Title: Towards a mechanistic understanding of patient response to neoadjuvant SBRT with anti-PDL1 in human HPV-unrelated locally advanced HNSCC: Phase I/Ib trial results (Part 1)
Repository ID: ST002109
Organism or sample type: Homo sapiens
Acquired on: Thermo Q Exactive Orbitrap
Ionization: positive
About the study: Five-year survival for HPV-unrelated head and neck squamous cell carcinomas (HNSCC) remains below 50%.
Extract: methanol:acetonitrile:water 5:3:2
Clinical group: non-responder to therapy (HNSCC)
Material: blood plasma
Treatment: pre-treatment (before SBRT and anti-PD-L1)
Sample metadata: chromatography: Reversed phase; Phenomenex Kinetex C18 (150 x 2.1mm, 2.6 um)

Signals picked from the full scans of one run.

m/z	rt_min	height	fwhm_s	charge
139.086	0.82	4.2e4	9	-
310.113	0.82	4.0e4	2	-
169.061	0.82	3.9e4	3	-
225.184	0.82	3.8e4	7	-
209.154	0.82	3.5e4	8	-
332.206	0.82	3.4e4	7	-
168.102	0.82	2.6e4	8	-
125.023	0.82	3.1e5	4	-
207.050	0.82	1.5e5	4	-
208.369	0.82	1.4e5	1	-
189.039	0.82	1.3e5	5	-
211.773	0.82	1.3e5	1	-
255.232	0.82	1.2e5	63	-
601.045	0.82	7.1e4	4	-
291.010	0.82	7.0e4	4	-
122.060	0.82	6.4e4	9	-
150.058	0.82	4.9e4	2	-
166.050	0.82	4.8e4	3	-
162.058	0.82	4.6e4	2	-
137.060	0.82	4.1e4	9	-
150.027	0.82	3.7e4	7	-
153.018	0.82	3.6e4	1	-
126.091	0.82	3.1e4	11	-
786.141	0.83	2.6e5	4	-
216.050	0.83	2.0e5	5	-
594.114	0.83	1.7e5	4	-
119.034	0.83	1.4e5	3	-
161.044	0.83	8.4e4	4	-
108.045	0.83	6.2e4	62	-
160.060	0.83	5.4e4	11	-
447.117	0.83	5.1e4	13	-
131.025	0.83	5.0e4	4	-
196.041	0.83	4.7e4	4	-
184.097	0.83	4.0e4	3	-
207.033	0.83	3.9e4	10	-
181.122	0.83	3.7e4	59	-
174.128	0.83	3.7e4	9	-
633.008	0.83	3.4e4	3	-
115.039	0.83	1.7e5	67	-
154.086	0.83	9.9e4	57	-
85.066	0.83	4.1e4	60	-
234.060	0.84	3.5e5	4	-
324.128	0.84	3.2e5	6	1
180.029	0.84	3.1e5	4	-
188.055	0.84	3.0e5	5	-
128.071	0.84	2.9e5	68	-
599.056	0.84	2.2e5	6	1
75.056	0.84	2.0e5	59	-
631.006	0.84	1.7e5	5	-
616.038	0.84	1.3e5	8	1
115.003	0.84	1.1e5	3	-
441.978	0.84	1.0e5	4	-
103.039	0.84	8.8e4	56	-
155.081	0.84	6.4e4	5	-
213.185	0.84	5.7e4	62	-
214.004	0.84	5.3e4	9	-
192.069	0.84	4.9e4	4	-
197.005	0.84	4.8e4	4	-
144.138	0.84	4.8e4	11	-
156.065	0.84	4.5e4	58	-
131.070	0.84	4.5e4	2	-
187.133	0.84	4.5e4	6	-
202.510	0.84	4.4e4	4	-
141.055	0.84	4.4e4	34	-
126.066	0.84	4.1e4	50	-
704.210	0.84	4.1e4	6	-
482.154	0.84	4.0e4	8	-
152.034	0.84	3.6e5	4	-
407.030	0.84	3.4e5	8	1
423.007	0.84	3.0e5	10	1
235.092	0.84	2.7e5	12	-
232.521	0.84	2.2e5	7	-
123.044	0.84	2.2e5	6	-
385.061	0.84	2.0e5	4	1
198.040	0.84	1.6e5	4	-
807.061	0.84	1.0e5	6	1
436.983	0.84	8.5e4	4	-
119.049	0.84	8.0e4	7	-
127.075	0.84	7.0e4	8	-
105.019	0.84	5.0e4	4	-
84.021	0.84	4.6e4	5	-
199.042	0.84	4.6e4	3	-
322.076	0.84	4.4e4	5	-
140.034	0.84	4.2e4	42	-
180.000	0.84	4.2e4	9	-
183.138	0.84	4.2e4	11	-
154.123	0.84	4.1e4	7	-
185.154	0.84	3.8e4	60	-
101.035	0.84	3.2e4	10	-
211.058	0.85	3.3e5	4	-
126.055	0.85	3.0e5	76	-
404.034	0.85	2.4e5	4	-
433.978	0.85	8.9e4	6	-
465.127	0.85	7.5e4	8	-
787.143	0.85	7.2e4	4	-
241.216	0.85	6.7e4	62	-
280.162	0.85	6.1e4	51	-
281.051	0.85	5.8e4	9	-
170.045	0.85	5.6e4	4	-
356.992	0.85	5.3e4	3	-
192.050	0.85	5.3e4	2	-
610.183	0.85	5.0e4	10	-
180.065	0.85	4.0e4	18	-
159.065	0.85	3.3e4	5	-
536.165	0.85	3.2e4	6	-
226.055	0.85	3.1e4	5	-
150.055	0.85	2.5e4	3	-
167.143	0.85	2.3e4	3	-
177.087	0.85	1.3e5	16	-
442.975	0.85	8.4e4	6	-
451.988	0.85	5.6e4	7	-
199.169	0.85	5.1e4	65	-
183.102	0.85	4.4e4	24	-
162.076	0.85	3.9e4	51	-
149.045	0.86	1.3e5	60	-
211.779	0.86	5.8e4	2	-
172.097	0.86	4.5e4	56	-
127.087	0.86	4.3e4	61	-
127.075	0.87	6.1e4	5	-
500.047	0.87	5.4e4	3	-
87.056	0.87	4.8e4	51	-
611.166	0.87	4.3e4	3	-
153.054	0.87	3.2e4	4	-
134.045	0.87	2.8e4	5	-
166.058	0.88	6.1e4	6	-
73.066	0.88	4.5e4	57	-
391.284	0.88	4.5e4	63	-
594.157	0.88	3.3e4	7	-
162.058	0.88	1.1e5	12	-
469.999	0.88	4.8e4	6	-
137.096	0.88	3.8e4	52	-
138.091	0.88	3.7e4	3	-
297.242	0.88	2.9e4	2	-
189.005	0.89	1.1e5	9	-
328.983	0.89	7.2e4	10	-
153.127	0.89	6.0e4	60	-
75.101	0.89	4.1e4	8	-
189.087	0.89	3.9e4	9	-
538.035	0.89	3.3e4	2	-
428.978	0.89	8.8e4	6	-
305.967	0.89	7.3e4	9	-
164.070	0.89	3.2e4	4	-
539.146	0.89	2.9e4	7	-
197.117	0.89	2.5e4	2	-
253.216	0.89	2.3e4	5	-
357.066	0.90	3.0e4	6	-
194.081	0.90	2.4e4	3	-
199.046	0.90	6.9e4	10	-
117.066	0.91	4.8e4	45	-
288.983	0.91	3.8e4	5	-
130.123	0.91	3.1e4	25	-
169.035	0.91	3.0e4	2	-
209.154	0.91	2.6e4	3	-
174.112	0.91	2.6e4	4	-
172.206	0.91	2.5e4	5	-
166.026	0.92	1.9e5	7	-
170.117	0.92	3.9e4	47	-
207.032	0.92	3.2e4	6	-
150.055	0.92	2.5e4	3	-
154.518	0.92	1.1e5	7	-
281.008	0.92	7.6e4	8	-
136.508	0.92	5.3e4	9	-
329.006	0.92	3.9e4	7	-
287.980	0.93	3.4e5	8	-
113.071	0.93	2.6e5	63	-
262.998	0.93	2.1e5	10	-
429.025	0.93	1.6e5	8	-
204.019	0.93	1.5e5	6	-
145.513	0.93	1.3e5	7	-
252.972	0.93	1.1e5	7	-
177.534	0.93	7.0e4	6	-
289.980	0.93	5.7e4	7	-
256.030	0.93	5.7e4	10	-
146.053	0.93	4.7e4	62	-
278.025	0.93	4.2e4	6	-
143.082	0.93	3.6e4	13	-
238.002	0.93	2.9e4	5	-
637.016	0.93	2.9e4	4	-
160.133	0.93	2.7e4	1	-
297.057	0.93	2.5e4	3	-
261.009	0.93	6.7e4	7	-
255.009	0.94	3.7e4	7	-
304.024	0.94	3.4e4	4	-
121.040	0.94	2.7e4	7	-
171.076	0.94	2.5e4	4	-
188.092	0.94	2.4e4	1	-
332.978	0.95	3.4e4	13	-
185.117	0.95	3.2e4	47	-
185.081	0.96	2.5e4	3	-
137.071	0.96	2.4e4	3	-
236.998	0.97	3.5e5	13	-
272.007	0.97	1.3e5	9	-
168.013	0.97	4.6e4	13	-
158.118	0.97	3.1e4	27	-
131.070	0.97	3.0e4	8	-
333.012	0.97	2.9e4	2	-
76.077	0.97	2.7e4	3	-
235.003	0.98	7.7e4	12	-
134.018	0.98	4.8e4	9	-
104.031	0.98	4.6e4	30	-
262.038	0.98	3.9e4	6	-
319.024	0.98	2.7e4	4	-
187.133	0.98	2.4e4	3	-
188.128	0.98	2.2e4	2	-
85.077	0.98	2.3e5	39	-
98.072	0.98	6.0e4	44	-
111.092	0.98	5.0e4	44	-
318.013	0.98	3.0e4	8	-
103.087	0.98	3.0e4	3	-
89.072	0.98	2.9e4	3	-
315.080	0.99	2.1e5	7	-
745.871	0.99	1.1e5	6	-
183.138	0.99	4.1e4	51	-
184.097	0.99	3.2e4	17	-
595.136	0.99	2.6e4	4	-
184.060	0.99	2.6e4	5	-
371.020	0.99	2.5e4	5	-
253.216	1.00	2.4e4	8	-
181.026	1.01	7.2e4	10	-
307.024	1.01	3.5e4	7	-
88.113	1.01	3.1e4	6	-
121.101	1.01	2.6e4	7	-
102.533	1.01	2.5e4	4	-
153.066	1.02	2.7e5	6	-
508.188	1.02	1.2e5	27	1
218.139	1.02	1.2e5	4	-
172.956	1.02	9.9e4	33	-
172.977	1.02	9.6e4	35	-
276.987	1.02	9.0e4	9	-
153.998	1.02	8.4e4	18	-
87.045	1.02	8.2e4	57	-
116.053	1.02	8.0e4	15	-
656.226	1.02	7.5e4	26	1
194.118	1.02	6.9e4	6	-
226.084	1.02	5.8e4	5	-
264.180	1.02	4.7e4	41	-
313.034	1.02	4.7e4	9	-
299.258	1.02	4.6e4	59	-
196.154	1.02	4.6e4	11	-
268.978	1.02	4.3e4	55	-
202.029	1.02	4.1e4	32	-
281.922	1.02	3.9e4	10	-
83.038	1.02	3.6e4	37	-
243.986	1.02	3.2e4	11	-
149.071	1.02	3.0e4	23	-
100.510	1.02	2.7e4	5	-
224.128	1.02	2.7e4	3	-
109.065	1.02	2.5e4	5	-
148.018	1.02	2.4e5	38	-
151.035	1.02	2.4e5	39	-
102.536	1.02	1.4e5	8	-
582.207	1.02	1.4e5	31	1
139.018	1.02	1.3e5	27	-
171.034	1.02	1.2e5	27	-
434.169	1.02	1.1e5	32	-
324.217	1.02	7.7e4	27	-
828.785	1.02	6.1e4	10	-
120.045	1.02	4.4e4	8	-
174.953	1.02	3.5e4	25	-
140.082	1.02	3.4e4	30	-
335.977	1.02	3.3e4	9	-
111.969	1.02	3.1e4	3	-
110.072	1.02	2.8e4	42	-
146.060	1.02	2.7e4	7	-
201.148	1.02	2.5e4	3	-
130.159	1.02	2.5e4	7	-
359.028	1.02	2.4e4	8	-
342.015	1.02	2.4e4	8	-
97.065	1.02	2.4e4	4	-
482.154	1.02	2.4e4	3	-
536.165	1.02	2.3e4	5	-
331.284	1.03	2.7e4	4	-
100.033	1.04	4.3e4	40	-
174.112	1.04	2.9e4	7	-
154.123	1.05	2.1e4	4	-
244.154	1.06	6.7e4	13	-
111.520	1.06	4.9e4	32	-
201.037	1.06	4.3e4	2	-
97.515	1.06	2.9e4	9	-
200.201	1.06	2.7e4	35	-
171.076	1.06	2.1e4	4	-
675.829	1.07	3.2e4	5	-
113.096	1.07	2.6e4	4	-
109.522	1.08	3.2e4	6	-
180.990	1.08	3.1e4	8	-
322.077	1.08	2.9e4	4	-
180.102	1.08	2.7e4	13	-
111.021	1.08	2.3e5	44	-
229.032	1.08	1.2e5	4	-
224.076	1.08	7.4e4	6	-
779.855	1.08	6.8e4	9	-
207.050	1.08	4.7e4	5	-
178.991	1.08	4.4e4	43	-
161.044	1.08	4.3e4	7	-
189.039	1.08	4.3e4	9	-
661.839	1.08	3.6e4	14	-
168.123	1.08	3.2e4	11	-
167.081	1.08	2.7e4	12	-
176.030	1.08	2.1e4	3	-
224.128	1.08	1.9e4	5	-
83.537	1.09	4.4e4	40	-
647.798	1.09	3.1e4	4	-
94.546	1.11	6.7e4	35	-
144.982	1.11	3.9e4	45	-
633.809	1.11	2.7e4	4	-
227.983	1.11	2.2e4	4	-
87.092	1.12	8.4e4	35	-
126.103	1.12	6.3e4	39	-
70.030	1.12	4.5e4	11	-
128.118	1.12	2.8e4	3	-
82.015	1.12	2.7e4	9	-
107.050	1.12	2.3e4	5	-
99.513	1.13	7.3e4	39	-
103.087	1.13	2.9e4	18	-
167.090	1.13	3.2e5	22	-
130.008	1.13	2.6e5	39	-
123.041	1.13	2.2e5	41	-
121.084	1.13	1.7e5	22	-
112.018	1.13	1.1e5	23	-
167.999	1.13	5.7e4	43	-
112.087	1.13	3.5e4	50	-
435.170	1.13	3.3e4	11	-
107.071	1.13	2.5e4	10	-
129.091	1.13	2.5e4	3	-
159.006	1.13	2.5e4	9	-
143.082	1.13	2.3e4	14	-
145.035	1.14	1.5e5	38	-
116.002	1.14	4.5e4	39	-
208.039	1.14	3.5e4	23	-
301.141	1.14	3.3e4	20	-
237.221	1.14	2.6e4	8	-
131.070	1.14	2.6e4	5	-
185.081	1.14	2.6e4	9	-
103.055	1.14	2.5e4	14	-
197.117	1.14	2.5e4	6	-
171.076	1.14	2.2e4	4	-
227.164	1.14	2.1e4	4	-
168.077	1.15	4.4e4	62	-
124.059	1.15	3.3e4	44	-
109.029	1.15	2.4e4	10	-
108.081	1.15	2.4e4	3	-
125.023	1.15	2.1e4	3	-
102.536	1.15	1.3e5	9	-
91.028	1.15	7.1e4	37	-
90.977	1.15	2.4e4	4	-
67.055	1.16	1.9e4	2	-
98.513	1.17	3.6e5	42	-
99.056	1.17	1.2e5	65	-
110.522	1.17	5.7e4	24	-
99.014	1.17	2.7e4	12	-
128.062	1.17	2.6e4	3	-
82.538	1.17	2.3e5	42	-
176.013	1.17	1.5e5	41	-
180.990	1.17	3.5e4	9	-
209.154	1.17	2.8e4	10	-
193.122	1.17	2.5e4	9	-
179.107	1.17	2.4e4	10	-
100.012	1.18	2.6e4	15	-
279.159	1.19	2.7e5	63	-
346.009	1.19	1.7e5	46	-
141.051	1.19	5.0e4	27	-
141.066	1.19	3.9e4	48	-
135.117	1.19	3.0e4	38	-
357.066	1.19	3.0e4	22	-
215.164	1.19	2.6e4	4	-
213.148	1.19	2.4e4	9	-
97.065	1.19	2.2e4	5	-
199.108	1.19	2.1e4	2	-
131.082	1.20	7.2e4	45	-
115.964	1.20	6.4e4	43	-
173.030	1.20	6.0e4	38	-
164.067	1.20	5.0e4	8	-
122.071	1.20	4.1e4	61	-
152.995	1.20	3.5e4	27	-
110.009	1.20	3.4e4	37	-
141.983	1.20	3.0e4	39	-
158.986	1.20	3.0e4	14	-
359.028	1.20	2.5e4	11	-
137.071	1.20	2.4e4	8	-
125.043	1.20	2.3e4	4	-
184.986	1.21	7.8e4	40	-
113.108	1.21	2.9e4	11	-
125.003	1.21	2.6e4	17	-
124.041	1.21	2.1e4	3	-
150.055	1.21	2.1e4	5	-
200.972	1.22	1.3e5	41	-
199.029	1.22	7.5e4	38	-
100.510	1.22	3.2e4	28	-
337.075	1.22	2.8e4	15	-
147.076	1.22	2.7e4	6	-
112.062	1.22	2.3e4	11	-
281.247	1.22	2.3e4	4	-
406.138	1.22	2.2e4	3	-
194.081	1.22	2.1e4	5	-
81.521	1.23	2.2e5	43	-
223.988	1.23	7.0e4	39	-
153.033	1.23	3.9e4	42	-
186.981	1.23	3.8e4	38	-
435.170	1.23	3.2e4	15	-
168.016	1.23	2.7e4	16	-
